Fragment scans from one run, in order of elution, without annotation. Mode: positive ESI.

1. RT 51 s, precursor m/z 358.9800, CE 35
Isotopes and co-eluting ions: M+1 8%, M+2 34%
Mass | Relative
59.9906 | 0.093
63.9412 | 0.084
88.0220 | 0.526
97.9455 | 0.081
112.8961 | 0.144
116.0534 | 1.000
122.9049 | 0.082
156.8702 | 0.080
175.8104 | 0.097
229.9736 | 0.144
240.7529 | 0.102
318.7150 | 0.091
352.3656 | 0.084
358.9806 | 0.590

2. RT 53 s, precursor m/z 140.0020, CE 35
Mass | Relative
50.4958 | 0.605
51.2709 | 0.612
69.0339 | 1.000
78.8354 | 0.638
85.0662 | 0.512
91.3501 | 0.587
110.2671 | 0.589
115.3595 | 0.606
128.9901 | 0.603
135.2416 | 0.641

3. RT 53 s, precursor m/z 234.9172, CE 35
Mass | Relative
56.9724 | 0.392
57.0338 | 0.584
59.0495 | 0.551
101.0601 | 1.000
136.9409 | 0.577

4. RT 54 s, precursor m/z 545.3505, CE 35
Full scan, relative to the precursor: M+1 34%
Mass | Relative
59.0609 | 1.000

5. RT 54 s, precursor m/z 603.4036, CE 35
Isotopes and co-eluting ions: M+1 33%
Mass | Relative
59.0608 | 1.000
545.3527 | 0.152

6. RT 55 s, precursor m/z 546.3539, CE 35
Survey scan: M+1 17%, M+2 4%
Mass | Relative
59.0608 | 1.000
60.0578 | 0.027
60.0641 | 0.065

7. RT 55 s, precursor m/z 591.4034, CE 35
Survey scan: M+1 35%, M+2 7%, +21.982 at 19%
Mass | Relative
59.0607 | 1.000
85.9518 | 0.041
113.8959 | 0.044
201.8373 | 0.048
334.3836 | 0.049
470.5320 | 0.045
521.0923 | 0.059
572.4312 | 0.056

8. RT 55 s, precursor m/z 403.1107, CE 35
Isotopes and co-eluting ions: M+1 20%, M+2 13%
Mass | Relative
107.8560 | 0.044
160.8678 | 0.036
197.8589 | 0.046
275.8070 | 0.037
403.1123 | 1.000

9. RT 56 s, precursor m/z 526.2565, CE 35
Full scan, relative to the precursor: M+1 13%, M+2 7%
Mass | Relative
65.0625 | 0.023
99.9267 | 0.021
108.1053 | 0.020
127.9953 | 0.024
401.2682 | 0.047
406.9782 | 0.023
445.2944 | 0.076
446.2975 | 0.183
465.3438 | 0.023
512.0230 | 0.022
526.2588 | 1.000

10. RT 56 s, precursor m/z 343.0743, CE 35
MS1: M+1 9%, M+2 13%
Mass | Relative
92.0595 | 0.220
112.0992 | 0.213
140.9051 | 0.225
245.1262 | 0.260
280.1190 | 0.263
319.8874 | 0.274
343.0753 | 1.000

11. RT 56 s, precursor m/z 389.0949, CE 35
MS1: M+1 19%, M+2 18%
Mass | Relative
62.9124 | 0.061
96.0505 | 0.080
113.9038 | 0.066
136.8863 | 0.063
154.1549 | 0.071
384.4633 | 0.075
389.0965 | 1.000

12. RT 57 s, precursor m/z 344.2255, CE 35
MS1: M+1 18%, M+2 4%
Mass | Relative
78.8750 | 0.293
84.0811 | 0.812
100.0760 | 1.000
102.1080 | 0.263
118.0564 | 0.263
147.8110 | 0.259
231.9691 | 0.272
253.7324 | 0.328
264.2738 | 0.303

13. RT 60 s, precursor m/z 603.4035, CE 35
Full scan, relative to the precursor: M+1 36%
Mass | Relative
53.0068 | 0.019
59.0608 | 1.000
67.9965 | 0.016
74.0967 | 0.040
154.8285 | 0.016
202.1082 | 0.020
206.8618 | 0.016
229.8906 | 0.017
442.0739 | 0.018
531.1832 | 0.016
542.2214 | 0.020
545.3525 | 0.152
558.4655 | 0.067
574.3755 | 0.016

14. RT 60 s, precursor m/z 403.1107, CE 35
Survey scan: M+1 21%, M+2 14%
Mass | Relative
99.0444 | 0.108
188.7945 | 0.086
238.2920 | 0.098
329.6996 | 0.106
330.8939 | 0.101
337.7807 | 0.105
361.4293 | 0.104
399.3736 | 0.118
403.1127 | 1.000

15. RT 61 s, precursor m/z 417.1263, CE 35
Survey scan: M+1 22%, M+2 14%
Mass | Relative
60.9242 | 0.119
71.0763 | 0.123
89.0600 | 0.346
112.8961 | 0.415
151.0971 | 0.349
219.9359 | 0.119
264.9459 | 0.146
288.9836 | 0.136
319.0022 | 0.126
319.2850 | 0.384
320.2887 | 0.180
364.2610 | 0.166
417.1274 | 1.000

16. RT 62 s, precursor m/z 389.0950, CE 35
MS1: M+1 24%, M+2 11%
Mass | Relative
57.0820 | 0.183
81.0701 | 0.441
84.0812 | 0.354
102.0918 | 0.261
123.1174 | 0.305
143.0946 | 0.244
145.0499 | 0.327
185.9059 | 0.218
199.1385 | 0.175
202.1080 | 0.602
317.8813 | 0.287
355.8930 | 0.198
377.7751 | 0.178
389.0972 | 1.000

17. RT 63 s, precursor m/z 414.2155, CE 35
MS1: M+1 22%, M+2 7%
Mass | Relative
119.0861 | 0.071
414.2173 | 1.000

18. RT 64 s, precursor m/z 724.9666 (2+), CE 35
Mass | Relative
84.0813 | 0.275
102.0918 | 0.333
123.1172 | 0.185
166.1598 | 0.088
184.1700 | 0.080
202.1081 | 0.176
216.1236 | 0.350
234.5570 | 0.067
284.1863 | 0.069
285.1829 | 0.109
375.7698 | 0.090
415.4836 | 0.070
567.3684 | 0.077
724.9687 | 1.000

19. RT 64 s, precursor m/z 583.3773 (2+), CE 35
Mass | Relative
84.0813 | 0.127
102.0918 | 0.288
123.1174 | 0.148
159.0656 | 0.045
173.5337 | 0.049
184.1702 | 0.041
202.1080 | 0.141
216.1237 | 0.215
284.1866 | 0.056
285.1825 | 0.051
334.7290 | 0.046
476.3192 | 0.059
485.2874 | 0.054
583.3798 | 1.000

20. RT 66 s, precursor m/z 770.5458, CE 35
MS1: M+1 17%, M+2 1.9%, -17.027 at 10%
Mass | Relative
209.1294 | 0.017
292.2034 | 0.014
293.1873 | 0.025
293.2067 | 0.013
294.1910 | 0.025
302.1877 | 0.041
303.1911 | 0.039
304.1940 | 0.014
376.2615 | 0.650
377.2647 | 1.000
378.2677 | 0.489
393.2878 | 0.030
394.2914 | 0.047
395.2943 | 0.025

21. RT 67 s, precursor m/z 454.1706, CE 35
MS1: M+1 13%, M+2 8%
Mass | Relative
89.0602 | 0.007
454.1728 | 1.000

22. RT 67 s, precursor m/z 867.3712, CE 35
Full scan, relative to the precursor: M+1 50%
Mass | Relative
453.1696 | 1.000

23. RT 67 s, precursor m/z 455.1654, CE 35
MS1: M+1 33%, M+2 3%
Mass | Relative
80.0499 | 0.010
89.0602 | 0.020
133.0867 | 0.012
376.2612 | 0.014
455.1700 | 1.000

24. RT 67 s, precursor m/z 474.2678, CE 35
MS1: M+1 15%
Mass | Relative
59.0609 | 1.000
60.0576 | 0.020
60.0641 | 0.070
119.0861 | 0.014
161.1332 | 0.021

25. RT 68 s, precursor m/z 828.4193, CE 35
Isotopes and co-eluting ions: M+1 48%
Mass | Relative
414.2173 | 1.000

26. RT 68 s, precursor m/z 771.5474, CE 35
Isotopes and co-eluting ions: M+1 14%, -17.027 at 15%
Mass | Relative
57.0702 | 0.016
293.1870 | 0.023
294.1910 | 0.034
295.1938 | 0.019
302.1876 | 0.035
303.1909 | 0.046
304.1943 | 0.031
376.2610 | 0.481
377.2644 | 1.000
378.2672 | 0.878
379.2699 | 0.315
393.2873 | 0.018
394.2910 | 0.042
395.2940 | 0.037

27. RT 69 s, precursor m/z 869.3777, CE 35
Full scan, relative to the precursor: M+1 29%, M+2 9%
Mass | Relative
453.1695 | 0.568
454.1729 | 0.811
455.1701 | 1.000

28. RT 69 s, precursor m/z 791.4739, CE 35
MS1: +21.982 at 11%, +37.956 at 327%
Mass | Relative
89.0602 | 0.053
133.0865 | 0.032
177.1129 | 0.010
414.2172 | 0.477
415.2204 | 0.731
416.2166 | 1.000

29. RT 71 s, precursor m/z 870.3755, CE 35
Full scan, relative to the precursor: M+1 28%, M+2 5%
Mass | Relative
453.1691 | 0.271
454.1727 | 0.508
455.1700 | 1.000
456.1719 | 0.791

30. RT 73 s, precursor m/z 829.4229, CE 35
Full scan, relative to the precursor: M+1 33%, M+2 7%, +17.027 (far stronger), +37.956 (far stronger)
Mass | Relative
52.9976 | 0.014
55.8928 | 0.014
67.0870 | 0.012
92.8970 | 0.011
94.9504 | 0.012
238.0936 | 0.015
414.2172 | 1.000
415.2204 | 0.884
453.1704 | 0.034
479.0209 | 0.015
562.0151 | 0.013
590.3058 | 0.014
617.2061 | 0.018
631.1010 | 0.014

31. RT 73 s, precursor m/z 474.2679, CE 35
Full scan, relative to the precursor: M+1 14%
Mass | Relative
59.0608 | 1.000
60.0578 | 0.025
60.0641 | 0.069

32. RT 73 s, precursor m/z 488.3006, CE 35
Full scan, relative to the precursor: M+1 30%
Mass | Relative
57.0701 | 0.012
59.0606 | 0.022
71.0857 | 0.010
73.0764 | 0.024
74.0969 | 1.000
86.9573 | 0.011
102.0917 | 0.016
119.0859 | 0.041
149.9796 | 0.012
271.7273 | 0.010
314.2786 | 0.017
316.2835 | 0.017
321.8818 | 0.012
362.3065 | 0.012

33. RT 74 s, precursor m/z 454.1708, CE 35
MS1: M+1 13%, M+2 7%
Mass | Relative
453.1693 | 0.175
454.1728 | 1.000

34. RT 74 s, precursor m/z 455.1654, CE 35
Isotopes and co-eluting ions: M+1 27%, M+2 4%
Mass | Relative
89.0600 | 0.016
185.0946 | 0.007
196.8944 | 0.007
283.2277 | 0.029
285.8387 | 0.007
342.6837 | 0.008
370.1016 | 0.007
449.4962 | 0.007
455.1698 | 1.000

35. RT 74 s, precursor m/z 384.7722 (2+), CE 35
Mass | Relative
62.0605 | 0.041
81.0704 | 0.118
84.0813 | 0.118
102.0919 | 1.000
103.0952 | 0.038
123.1175 | 0.169
128.1076 | 0.047
145.0502 | 0.044
202.1082 | 0.170
234.1783 | 0.043
284.1868 | 0.065
384.7737 | 0.905
585.3772 | 0.155
586.3804 | 0.053

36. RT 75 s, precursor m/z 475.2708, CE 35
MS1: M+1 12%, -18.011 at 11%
Mass | Relative
59.0608 | 1.000
60.0576 | 0.034
60.0641 | 0.119
112.8960 | 0.012

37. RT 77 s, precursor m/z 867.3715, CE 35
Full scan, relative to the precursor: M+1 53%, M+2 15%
Mass | Relative
53.0320 | 0.018
84.9920 | 0.017
168.8334 | 0.019
377.7972 | 0.020
427.1677 | 0.018
453.1691 | 1.000
698.7982 | 0.018
728.5417 | 0.020
766.4208 | 0.140

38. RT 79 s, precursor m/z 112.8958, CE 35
Mass | Relative
58.9413 | 1.000
74.0663 | 0.870
82.9928 | 0.872

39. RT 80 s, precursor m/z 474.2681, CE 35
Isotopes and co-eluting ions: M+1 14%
Mass | Relative
59.0608 | 1.000
60.0576 | 0.021
60.0641 | 0.056
69.0702 | 0.023
89.0600 | 0.042
95.0858 | 0.021
102.0919 | 0.018
120.9666 | 0.048
133.0864 | 0.021
164.0089 | 0.054
311.2594 | 0.109
413.2080 | 0.036
431.2187 | 0.281
474.2611 | 0.161

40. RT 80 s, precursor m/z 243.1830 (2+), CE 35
Mass | Relative
62.0605 | 0.129
67.0547 | 0.025
81.0704 | 0.185
84.0813 | 0.100
95.0860 | 0.029
102.0920 | 1.000
103.0953 | 0.048
123.1174 | 0.278
128.1076 | 0.034
193.1392 | 0.026
243.1840 | 0.379
302.1975 | 0.338
303.2013 | 0.044
424.3074 | 0.057

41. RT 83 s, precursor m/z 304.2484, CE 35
Mass | Relative
58.0657 | 0.292
91.0548 | 1.000
212.2383 | 0.317
304.2499 | 0.030

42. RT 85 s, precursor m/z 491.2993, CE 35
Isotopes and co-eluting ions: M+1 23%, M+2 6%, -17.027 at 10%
Mass | Relative
491.3017 | 1.000

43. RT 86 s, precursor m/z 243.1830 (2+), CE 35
Mass | Relative
62.0604 | 0.143
67.0546 | 0.044
81.0703 | 0.153
84.0811 | 0.099
94.9300 | 0.026
102.0919 | 1.000
103.0951 | 0.035
114.0916 | 0.038
123.1174 | 0.258
128.1074 | 0.035
243.1840 | 0.353
302.1976 | 0.320
424.3074 | 0.069
454.8846 | 0.029

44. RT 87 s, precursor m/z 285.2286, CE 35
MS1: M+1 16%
Mass | Relative
59.0609 | 1.000
227.1762 | 0.013

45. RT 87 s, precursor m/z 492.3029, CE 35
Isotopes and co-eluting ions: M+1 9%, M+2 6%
Mass | Relative
52.9149 | 0.008
106.8882 | 0.007
112.8960 | 0.026
114.8931 | 0.012
114.9191 | 0.009
165.9536 | 0.008
216.1963 | 0.007
353.3980 | 0.008
417.6921 | 0.008
423.1968 | 0.007
492.3047 | 1.000

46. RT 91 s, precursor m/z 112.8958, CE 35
Mass | Relative
51.6332 | 0.458
53.4498 | 0.438
59.8611 | 0.467
60.7837 | 0.593
88.5243 | 0.475
106.5554 | 0.494
109.3690 | 0.422
112.8961 | 1.000

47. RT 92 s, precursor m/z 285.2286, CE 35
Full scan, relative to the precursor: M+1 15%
Mass | Relative
59.0608 | 1.000
227.1759 | 0.014

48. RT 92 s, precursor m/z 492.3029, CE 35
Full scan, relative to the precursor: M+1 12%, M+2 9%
Mass | Relative
111.1493 | 0.015
112.8961 | 0.039
171.2066 | 0.015
285.6972 | 0.015
310.0545 | 0.018
321.3724 | 0.015
349.9364 | 0.014
386.9747 | 0.015
492.3046 | 1.000

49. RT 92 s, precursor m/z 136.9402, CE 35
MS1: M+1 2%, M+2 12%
Mass | Relative
81.0704 | 1.000

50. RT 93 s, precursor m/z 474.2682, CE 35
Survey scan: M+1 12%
Mass | Relative
53.9807 | 0.019
58.0045 | 0.016
59.0608 | 1.000
60.0578 | 0.026
60.0640 | 0.059
68.0910 | 0.018
112.8960 | 0.057
114.8934 | 0.024
133.8229 | 0.017
172.0944 | 0.018
264.7564 | 0.020
301.0305 | 0.018
310.8185 | 0.017

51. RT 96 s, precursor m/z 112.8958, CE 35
Mass | Relative
66.0653 | 0.220
68.9507 | 0.230
74.0997 | 0.271
112.8960 | 1.000

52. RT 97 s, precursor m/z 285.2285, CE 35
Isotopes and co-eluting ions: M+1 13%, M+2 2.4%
Mass | Relative
59.0608 | 1.000

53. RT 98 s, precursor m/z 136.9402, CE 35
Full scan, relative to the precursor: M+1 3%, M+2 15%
Mass | Relative
76.9053 | 0.592
81.0703 | 1.000

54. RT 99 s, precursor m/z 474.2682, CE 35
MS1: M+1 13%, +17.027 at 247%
Mass | Relative
55.0510 | 0.025
59.0608 | 1.000
60.0576 | 0.052
60.0640 | 0.056
68.0178 | 0.028
106.8662 | 0.031
228.2489 | 0.029

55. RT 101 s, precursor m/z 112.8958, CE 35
Mass | Relative
57.3687 | 0.980
65.6803 | 0.778
69.9537 | 0.827
78.1859 | 1.000

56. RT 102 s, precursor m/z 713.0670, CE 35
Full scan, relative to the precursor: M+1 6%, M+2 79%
Mass | Relative
71.0374 | 0.128
88.0641 | 0.371
90.0612 | 0.137
177.0442 | 0.567
179.0412 | 0.567
181.0385 | 0.118
232.0448 | 0.106
283.0512 | 0.383
285.0482 | 1.000
287.0453 | 0.523
289.0421 | 0.072
336.0552 | 0.092
338.0513 | 0.345
340.0487 | 0.291

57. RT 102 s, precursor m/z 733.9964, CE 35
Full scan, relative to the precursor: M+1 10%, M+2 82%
Mass | Relative
91.9669 | 0.611
93.9640 | 0.182
108.9935 | 1.000
110.9906 | 0.324
197.9736 | 0.313
199.9706 | 0.378
201.9677 | 0.115
252.9740 | 0.145
303.9806 | 0.267
305.9776 | 0.738
307.9748 | 0.474
356.9836 | 0.115
358.9810 | 0.516
360.9785 | 0.441

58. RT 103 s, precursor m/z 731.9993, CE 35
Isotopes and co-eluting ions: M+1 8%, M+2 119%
Mass | Relative
91.9669 | 0.620
93.9639 | 0.127
108.9935 | 1.000
110.9907 | 0.180
197.9734 | 0.404
199.9708 | 0.308
250.9775 | 0.140
252.9742 | 0.137
303.9805 | 0.534
305.9777 | 0.688
307.9747 | 0.178
356.9839 | 0.280
358.9809 | 0.600
360.9782 | 0.254

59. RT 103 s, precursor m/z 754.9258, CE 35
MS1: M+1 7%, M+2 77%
Mass | Relative
112.8962 | 0.723
114.8935 | 0.279
129.9229 | 1.000
131.9202 | 0.311
218.9028 | 0.455
220.9000 | 0.584
222.8974 | 0.212
271.9058 | 0.147
273.9035 | 0.225
324.9093 | 0.239
326.9071 | 0.525
328.9033 | 0.328
379.9106 | 0.541
381.9078 | 0.423

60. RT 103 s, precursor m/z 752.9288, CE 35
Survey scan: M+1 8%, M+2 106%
Mass | Relative
112.8963 | 0.772
114.8932 | 0.190
129.9229 | 1.000
131.9201 | 0.213
218.9030 | 0.595
220.9009 | 0.425
271.9063 | 0.311
273.9037 | 0.284
324.9098 | 0.470
326.9069 | 0.596
328.9047 | 0.252
377.9138 | 0.307
379.9102 | 0.869
381.9073 | 0.321

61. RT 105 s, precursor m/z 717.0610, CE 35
Mass | Relative
71.0375 | 0.106
88.0641 | 0.398
90.0612 | 0.305
177.0442 | 0.309
179.0413 | 0.719
181.0384 | 0.441
232.0443 | 0.096
285.0482 | 0.602
287.0453 | 1.000
289.0424 | 0.519
291.0393 | 0.084
338.0515 | 0.145
340.0489 | 0.397
342.0459 | 0.308

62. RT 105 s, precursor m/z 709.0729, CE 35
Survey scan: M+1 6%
Mass | Relative
71.0375 | 0.099
88.0641 | 0.364
90.0611 | 0.038
105.0907 | 0.050
177.0443 | 0.780
179.0413 | 0.214
194.0708 | 0.058
230.0480 | 0.092
232.0452 | 0.051
283.0512 | 1.000
285.0483 | 0.627
336.0547 | 0.311
338.0518 | 0.243
391.0552 | 0.040

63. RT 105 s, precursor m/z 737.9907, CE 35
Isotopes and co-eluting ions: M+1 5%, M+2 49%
Mass | Relative
91.9669 | 0.605
93.9640 | 0.297
108.9935 | 1.000
110.9905 | 0.673
197.9734 | 0.198
199.9707 | 0.516
201.9679 | 0.315
252.9743 | 0.187
305.9778 | 0.461
307.9747 | 0.863
309.9718 | 0.333
360.9782 | 0.473
362.9752 | 0.465
364.9729 | 0.192

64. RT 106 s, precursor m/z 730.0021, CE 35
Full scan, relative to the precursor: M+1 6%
Mass | Relative
55.9900 | 0.044
91.9669 | 0.547
93.9638 | 0.040
108.9935 | 1.000
110.9905 | 0.098
126.0199 | 0.125
197.9736 | 0.562
199.9708 | 0.179
250.9772 | 0.234
252.9743 | 0.115
303.9806 | 0.711
305.9778 | 0.463
356.9841 | 0.507
358.9813 | 0.462

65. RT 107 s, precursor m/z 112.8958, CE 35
Mass | Relative
76.9547 | 0.823
85.0823 | 0.759
102.9223 | 0.705
112.8962 | 1.000

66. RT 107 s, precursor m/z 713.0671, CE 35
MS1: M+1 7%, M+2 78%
Mass | Relative
88.0640 | 0.020
177.0442 | 0.938
179.0413 | 1.000
181.0383 | 0.240
230.0479 | 0.012
232.0443 | 0.016
283.0511 | 0.117
285.0481 | 0.297
287.0452 | 0.156
289.0420 | 0.024
336.0544 | 0.090
338.0515 | 0.308
340.0485 | 0.265
342.0457 | 0.047

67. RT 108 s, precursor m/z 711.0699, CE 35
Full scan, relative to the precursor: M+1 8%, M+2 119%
Mass | Relative
71.0375 | 0.150
88.0641 | 0.438
90.0611 | 0.086
177.0442 | 0.798
179.0413 | 0.526
230.0475 | 0.102
232.0446 | 0.101
283.0511 | 0.729
285.0482 | 1.000
287.0452 | 0.254
336.0545 | 0.203
338.0516 | 0.410
340.0486 | 0.136
391.0552 | 0.053

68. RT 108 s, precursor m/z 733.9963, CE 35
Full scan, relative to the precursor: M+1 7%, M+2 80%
Mass | Relative
91.9669 | 0.707
93.9639 | 0.207
108.9935 | 1.000
110.9906 | 0.288
197.9736 | 0.356
199.9707 | 0.391
250.9770 | 0.117
252.9743 | 0.190
303.9806 | 0.272
305.9777 | 0.755
307.9747 | 0.455
356.9837 | 0.157
358.9811 | 0.610
360.9780 | 0.485

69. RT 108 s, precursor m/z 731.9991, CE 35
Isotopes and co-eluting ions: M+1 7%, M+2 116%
Mass | Relative
91.9669 | 0.628
108.9935 | 1.000
110.9906 | 0.176
126.0201 | 0.111
197.9736 | 0.428
199.9708 | 0.322
250.9771 | 0.143
252.9740 | 0.177
303.9804 | 0.503
305.9777 | 0.684
307.9744 | 0.176
356.9836 | 0.278
358.9810 | 0.619
360.9780 | 0.208

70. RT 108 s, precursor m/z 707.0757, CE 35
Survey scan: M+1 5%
Mass | Relative
71.0374 | 0.055
88.0640 | 0.280
105.0905 | 0.031
177.0441 | 0.636
194.0709 | 0.044
216.0093 | 0.018
230.0478 | 0.117
283.0511 | 1.000
323.3783 | 0.020
336.0547 | 0.375
351.9187 | 0.017
389.0583 | 0.042
647.9139 | 0.022
655.8679 | 0.017

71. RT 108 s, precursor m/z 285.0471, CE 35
Mass | Relative
52.9812 | 0.734
59.0607 | 1.000
188.1780 | 0.752
216.1414 | 0.663

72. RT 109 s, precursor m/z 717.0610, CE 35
Mass | Relative
71.0375 | 0.123
88.0641 | 0.369
90.0611 | 0.242
177.0443 | 0.285
179.0413 | 0.708
181.0384 | 0.431
232.0447 | 0.111
234.0418 | 0.102
285.0482 | 0.612
287.0452 | 1.000
289.0422 | 0.512
338.0516 | 0.141
340.0487 | 0.387
342.0456 | 0.265

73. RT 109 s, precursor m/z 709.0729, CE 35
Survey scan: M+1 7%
Mass | Relative
71.0375 | 0.142
88.0641 | 0.354
90.0611 | 0.027
177.0442 | 0.776
179.0413 | 0.271
194.0706 | 0.047
230.0477 | 0.101
232.0450 | 0.041
283.0511 | 1.000
285.0482 | 0.638
336.0546 | 0.349
338.0517 | 0.276
389.0574 | 0.036
391.0551 | 0.039

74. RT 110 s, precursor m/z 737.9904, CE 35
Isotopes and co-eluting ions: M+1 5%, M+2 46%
Mass | Relative
91.9668 | 0.560
93.9640 | 0.413
108.9935 | 1.000
110.9906 | 0.704
199.9708 | 0.608
201.9679 | 0.331
252.9740 | 0.235
254.9713 | 0.195
305.9776 | 0.583
307.9748 | 0.937
309.9718 | 0.490
358.9807 | 0.333
360.9781 | 0.670
362.9754 | 0.566

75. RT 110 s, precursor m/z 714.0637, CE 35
Mass | Relative
71.0375 | 0.185
88.0641 | 0.463
90.0612 | 0.169
177.0442 | 0.632
179.0413 | 0.677
181.0382 | 0.224
232.0446 | 0.140
283.0511 | 0.318
285.0482 | 1.000
286.0439 | 0.191
287.0452 | 0.655
289.0423 | 0.144
338.0517 | 0.389
340.0488 | 0.473

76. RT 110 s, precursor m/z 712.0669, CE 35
Mass | Relative
71.0376 | 0.156
88.0641 | 0.450
177.0442 | 0.707
179.0413 | 0.543
283.0511 | 0.600
284.0474 | 0.117
285.0482 | 1.000
286.0443 | 0.192
287.0453 | 0.338
336.0548 | 0.171
338.0516 | 0.510
339.0490 | 0.158
340.0489 | 0.241
391.0541 | 0.116

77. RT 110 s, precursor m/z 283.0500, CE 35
Mass | Relative
91.9145 | 0.869
148.1102 | 0.939
214.8786 | 0.788
220.1830 | 0.839
223.0748 | 0.824
235.0705 | 1.000

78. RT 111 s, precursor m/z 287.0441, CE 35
Mass | Relative
52.9225 | 0.657
55.0718 | 0.675
87.1001 | 0.677
90.0212 | 0.712
140.1178 | 0.711
149.9615 | 0.771
149.9949 | 0.996
150.0024 | 1.000
234.1918 | 0.775
267.8859 | 0.707

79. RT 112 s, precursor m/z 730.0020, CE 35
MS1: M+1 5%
Mass | Relative
91.9669 | 0.656
93.9640 | 0.047
108.9935 | 1.000
109.9774 | 0.049
110.9904 | 0.094
126.0198 | 0.091
197.9736 | 0.522
199.9706 | 0.141
250.9769 | 0.155
252.9743 | 0.095
303.9805 | 0.741
305.9775 | 0.505
356.9839 | 0.485
358.9811 | 0.420

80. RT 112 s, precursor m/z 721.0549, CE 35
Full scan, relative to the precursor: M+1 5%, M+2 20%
Mass | Relative
88.0641 | 0.312
90.0611 | 0.379
177.0441 | 0.166
179.0413 | 0.632
181.0383 | 0.737
183.0351 | 0.161
285.0484 | 0.242
287.0453 | 0.756
289.0423 | 1.000
291.0396 | 0.436
340.0501 | 0.135
342.0455 | 0.370
344.0424 | 0.212
358.9815 | 0.141

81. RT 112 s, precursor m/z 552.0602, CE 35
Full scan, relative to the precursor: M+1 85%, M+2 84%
Mass | Relative
71.0375 | 0.146
88.0641 | 0.602
90.0611 | 0.161
158.8916 | 0.126
177.0442 | 0.705
179.0411 | 0.589
283.0513 | 0.554
285.0482 | 1.000
287.0450 | 0.446
336.0545 | 0.212
338.0521 | 0.415
340.0500 | 0.153
391.0556 | 0.230
464.5228 | 0.128

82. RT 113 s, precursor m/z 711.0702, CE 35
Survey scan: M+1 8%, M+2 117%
Mass | Relative
88.0641 | 0.016
177.0443 | 1.000
179.0413 | 0.674
181.0383 | 0.069
230.0468 | 0.012
283.0511 | 0.172
285.0482 | 0.223
287.0453 | 0.057
336.0546 | 0.144
338.0516 | 0.299
340.0487 | 0.104

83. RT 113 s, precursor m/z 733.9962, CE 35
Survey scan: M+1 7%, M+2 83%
Mass | Relative
91.9669 | 0.667
93.9640 | 0.193
108.9935 | 1.000
110.9906 | 0.312
197.9735 | 0.328
199.9706 | 0.390
201.9677 | 0.124
252.9740 | 0.176
303.9804 | 0.263
305.9776 | 0.669
307.9748 | 0.438
356.9834 | 0.115
358.9810 | 0.528
360.9781 | 0.454

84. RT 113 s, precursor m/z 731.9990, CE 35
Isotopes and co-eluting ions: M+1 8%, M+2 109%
Mass | Relative
91.9669 | 0.694
93.9639 | 0.102
108.9935 | 1.000
110.9906 | 0.230
197.9736 | 0.478
199.9707 | 0.354
250.9769 | 0.154
252.9743 | 0.172
303.9804 | 0.458
305.9776 | 0.712
307.9748 | 0.169
356.9838 | 0.267
358.9810 | 0.589
360.9783 | 0.199

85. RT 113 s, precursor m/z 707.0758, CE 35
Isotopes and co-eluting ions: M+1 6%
Mass | Relative
71.0375 | 0.067
88.0641 | 0.226
105.0906 | 0.016
124.0407 | 0.026
177.0442 | 0.638
194.0710 | 0.042
230.0478 | 0.080
283.0511 | 1.000
336.0545 | 0.331
389.0586 | 0.030
483.3791 | 0.011

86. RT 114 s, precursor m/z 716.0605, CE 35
Mass | Relative
88.0641 | 0.460
90.0612 | 0.233
177.0441 | 0.447
179.0413 | 0.770
181.0383 | 0.346
283.0511 | 0.272
285.0483 | 0.869
286.0446 | 0.186
287.0453 | 1.000
288.0412 | 0.174
289.0424 | 0.387
338.0516 | 0.294
340.0490 | 0.475
342.0457 | 0.270

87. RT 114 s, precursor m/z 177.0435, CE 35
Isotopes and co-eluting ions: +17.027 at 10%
Mass | Relative
55.1262 | 0.700
57.2079 | 0.708
63.1336 | 0.800
65.1552 | 0.783
65.3388 | 0.860
68.0395 | 0.750
71.6198 | 0.836
82.5637 | 1.000
93.2069 | 0.805
97.0645 | 0.854
111.9708 | 0.775
117.7343 | 0.956

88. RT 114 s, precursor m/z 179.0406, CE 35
Mass | Relative
76.0679 | 0.466
93.7537 | 0.504
136.1758 | 0.498
147.6324 | 0.527
173.5478 | 1.000
175.4817 | 0.527

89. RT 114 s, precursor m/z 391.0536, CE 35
Mass | Relative
88.0639 | 0.745
118.8337 | 0.497
123.0820 | 0.482
149.0240 | 1.000
153.0959 | 0.440
212.7738 | 0.429
320.3183 | 0.448

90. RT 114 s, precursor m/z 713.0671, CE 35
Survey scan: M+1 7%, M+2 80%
Mass | Relative
71.0374 | 0.011
88.0640 | 0.022
177.0443 | 0.891
179.0414 | 1.000
181.0383 | 0.233
232.0444 | 0.018
283.0511 | 0.105
285.0481 | 0.267
287.0452 | 0.148
289.0425 | 0.016
336.0546 | 0.087
338.0515 | 0.303
340.0486 | 0.261
342.0457 | 0.047

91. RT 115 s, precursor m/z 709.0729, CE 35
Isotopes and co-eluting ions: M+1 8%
Mass | Relative
71.0375 | 0.145
88.0641 | 0.377
90.0612 | 0.035
177.0442 | 0.806
179.0413 | 0.249
194.0708 | 0.040
230.0476 | 0.117
232.0446 | 0.043
283.0511 | 1.000
285.0482 | 0.646
336.0546 | 0.316
338.0515 | 0.281
389.0578 | 0.034
391.0550 | 0.045

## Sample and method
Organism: Vibrio cholerae
Acquired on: Thermo Fusion Orbitrap
Strain: N16961 background
Material: bacterial cells
Method: hilic pos
This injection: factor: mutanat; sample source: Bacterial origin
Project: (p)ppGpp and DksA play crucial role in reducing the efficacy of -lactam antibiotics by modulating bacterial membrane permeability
